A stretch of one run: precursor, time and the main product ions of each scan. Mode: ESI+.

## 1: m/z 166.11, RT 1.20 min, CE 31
{"ions": [[149.12,1.00],[120.13,0.16],[148.28,0.15],[124.10,0.11],[166.09,0.06],[123.07,0.06],[138.09,0.05],[147.10,0.04],[150.14,0.03],[132.96,0.03],[119.17,0.02],[137.07,0.02]]}

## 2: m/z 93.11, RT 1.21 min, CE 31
{"ions": [[75.07,1.00],[57.10,0.08]]}

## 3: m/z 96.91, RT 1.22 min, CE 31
{"ions": [[69.11,1.00],[79.11,0.67],[55.10,0.17],[67.37,0.04]]}

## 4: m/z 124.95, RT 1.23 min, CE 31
{"ions": [[107.19,1.00],[97.13,0.29],[81.17,0.19],[82.15,0.15],[69.12,0.13],[96.19,0.11],[106.06,0.09],[68.19,0.09],[83.18,0.08],[125.20,0.06],[79.10,0.06],[108.19,0.05],[98.14,0.03],[67.38,0.03],[57.12,0.02]]}

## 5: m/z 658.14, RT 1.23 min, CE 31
{"ions": [[400.16,1.00],[447.56,0.97],[640.35,0.96],[625.11,0.93],[576.33,0.65],[528.16,0.57],[464.14,0.44],[552.88,0.43],[646.32,0.30],[554.91,0.21],[316.17,0.16]]}

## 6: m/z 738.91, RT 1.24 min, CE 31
{"ions": [[701.14,1.00],[638.64,0.92],[727.95,0.75],[567.89,0.58],[630.16,0.57],[577.41,0.42],[521.82,0.21],[728.63,0.21],[420.39,0.15],[660.74,0.15],[576.43,0.13],[722.16,0.09]]}

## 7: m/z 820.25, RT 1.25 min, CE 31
{"ions": [[729.81,1.00],[739.51,0.80],[780.45,0.69],[686.55,0.51],[771.09,0.47],[571.70,0.43],[648.56,0.40],[572.31,0.38],[232.25,0.31],[675.91,0.30],[649.67,0.27],[656.82,0.20],[765.16,0.19],[409.33,0.15],[592.57,0.15],[324.62,0.15],[487.29,0.13],[658.78,0.13],[503.87,0.13],[608.14,0.12],[660.05,0.12],[596.16,0.10],[801.38,0.08],[787.17,0.07],[766.29,0.06],[328.36,0.06],[486.40,0.06],[593.36,0.04]]}

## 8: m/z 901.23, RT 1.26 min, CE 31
{"ions": [[787.39,1.00],[439.49,0.60],[758.86,0.52],[466.55,0.46],[820.29,0.38],[792.81,0.36],[840.99,0.35],[451.10,0.30],[729.05,0.20],[809.74,0.20],[656.18,0.18],[843.73,0.17],[615.52,0.15],[736.95,0.13],[851.82,0.12],[648.69,0.07]]}

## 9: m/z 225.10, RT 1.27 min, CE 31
{"ions": [[208.06,1.00]]}

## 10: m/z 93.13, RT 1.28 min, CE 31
{"ions": [[75.01,1.00],[57.17,0.13]]}

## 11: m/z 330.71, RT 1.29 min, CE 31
{"ions": [[268.12,1.00],[285.18,0.91],[175.15,0.26],[312.32,0.24],[314.16,0.19],[225.01,0.17],[313.34,0.16],[136.09,0.13],[284.13,0.12],[323.96,0.11],[223.19,0.11],[202.17,0.09],[287.10,0.08],[230.06,0.07],[292.82,0.06],[233.17,0.05],[298.38,0.04],[258.20,0.04],[302.20,0.04],[306.87,0.04],[288.11,0.03],[315.19,0.03],[269.99,0.03],[254.79,0.03],[286.19,0.03],[301.40,0.03],[271.30,0.03],[305.31,0.02]]}

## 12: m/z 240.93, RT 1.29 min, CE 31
{"ions": [[196.11,1.00],[128.13,0.26],[84.09,0.20],[144.12,0.15],[241.26,0.07],[223.05,0.05],[168.15,0.05],[224.11,0.05],[213.27,0.04],[197.14,0.04],[98.22,0.04],[222.07,0.02],[158.27,0.02]]}

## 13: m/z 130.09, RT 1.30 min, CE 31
{"ions": [[84.08,1.00],[102.15,0.02]]}

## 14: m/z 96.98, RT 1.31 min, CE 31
{"ions": [[79.17,1.00],[69.17,0.96],[55.20,0.25],[97.14,0.10],[67.06,0.06],[68.25,0.03]]}

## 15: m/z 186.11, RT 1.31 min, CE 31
{"ions": [[169.10,1.00],[140.14,0.26],[168.07,0.07],[139.33,0.02]]}

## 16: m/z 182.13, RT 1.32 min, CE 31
{"ions": [[165.03,1.00],[136.11,0.26],[166.13,0.03]]}

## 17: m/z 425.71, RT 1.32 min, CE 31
{"ions": [[182.13,1.00],[407.27,0.19],[408.23,0.17],[405.55,0.17],[406.47,0.13],[194.33,0.11],[325.19,0.10],[241.20,0.10],[280.29,0.09],[417.24,0.09],[413.33,0.08],[263.31,0.07],[381.12,0.07],[186.04,0.07],[223.27,0.07],[168.12,0.06],[354.49,0.06],[136.35,0.05],[401.34,0.05],[352.39,0.05],[370.22,0.04],[380.21,0.04],[255.20,0.04],[214.02,0.04],[344.10,0.04],[351.32,0.04],[364.01,0.03],[301.17,0.03]]}

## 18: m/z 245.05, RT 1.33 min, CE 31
{"ions": [[113.03,1.00],[158.10,0.07],[228.16,0.05],[157.09,0.03],[200.07,0.03],[227.17,0.02]]}

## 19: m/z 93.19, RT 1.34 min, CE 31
{"ions": [[75.05,1.00],[57.11,0.13]]}

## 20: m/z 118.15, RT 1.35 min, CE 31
{"ions": [[100.11,1.00],[72.20,0.06],[76.08,0.03]]}

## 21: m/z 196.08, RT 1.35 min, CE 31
{"ions": [[178.01,1.00],[196.08,0.30],[179.05,0.06],[163.98,0.05]]}

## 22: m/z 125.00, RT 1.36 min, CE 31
{"ions": [[107.08,1.00],[97.06,0.32],[82.08,0.20],[69.11,0.20],[81.03,0.18],[96.16,0.17],[125.19,0.12],[106.12,0.11],[68.20,0.09],[83.17,0.08],[108.05,0.07],[79.23,0.06],[67.19,0.05],[57.15,0.04],[95.30,0.03],[98.22,0.02]]}

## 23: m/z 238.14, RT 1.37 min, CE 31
{"ions": [[220.09,1.00],[194.13,0.26],[192.11,0.10],[221.12,0.10],[178.13,0.05],[202.09,0.03],[195.19,0.02]]}

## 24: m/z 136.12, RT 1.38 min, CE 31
{"ions": [[119.06,1.00],[89.11,0.15],[107.14,0.15],[93.14,0.04],[90.17,0.03],[117.06,0.03],[73.17,0.02]]}

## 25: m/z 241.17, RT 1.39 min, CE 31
{"ions": [[196.13,1.00],[128.12,0.29],[84.10,0.20],[144.19,0.18],[197.15,0.09],[222.06,0.09],[241.20,0.06],[213.22,0.06],[168.15,0.05],[98.17,0.03],[223.10,0.03],[129.15,0.03],[126.14,0.02],[158.16,0.02]]}

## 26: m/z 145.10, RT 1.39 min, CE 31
{"ions": [[85.10,1.00],[127.07,0.69],[99.10,0.08],[86.13,0.07],[103.18,0.06],[126.23,0.03],[98.21,0.02]]}

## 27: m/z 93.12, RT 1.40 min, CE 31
{"ions": [[75.04,1.00],[57.10,0.12]]}

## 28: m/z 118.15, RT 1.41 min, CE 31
{"ions": [[72.11,1.00],[100.07,0.50],[57.13,0.02],[76.09,0.02]]}

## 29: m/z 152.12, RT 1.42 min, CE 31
{"ions": [[107.11,1.00],[135.15,0.52],[123.09,0.31],[109.14,0.21],[133.16,0.15],[134.31,0.12],[108.13,0.11],[93.10,0.10],[124.10,0.08],[121.06,0.06],[110.18,0.03],[89.13,0.03],[132.49,0.03]]}

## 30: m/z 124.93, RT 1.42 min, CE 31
{"ions": [[107.07,1.00],[69.17,0.29],[82.09,0.24],[97.13,0.23],[81.10,0.16],[125.18,0.15],[96.16,0.12],[68.11,0.12],[108.12,0.09],[106.08,0.08],[83.17,0.06],[67.19,0.05],[57.18,0.05],[79.11,0.05],[93.04,0.02],[80.22,0.02]]}

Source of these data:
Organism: Rattus norvegicus
Mass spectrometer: Thermo Q Exactive Orbitrap
Method: positive mode, reversed phase C18-PFP
Material: brain tissue
Sample: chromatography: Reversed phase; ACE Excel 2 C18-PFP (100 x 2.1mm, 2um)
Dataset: Cocaine administration and withdrawal
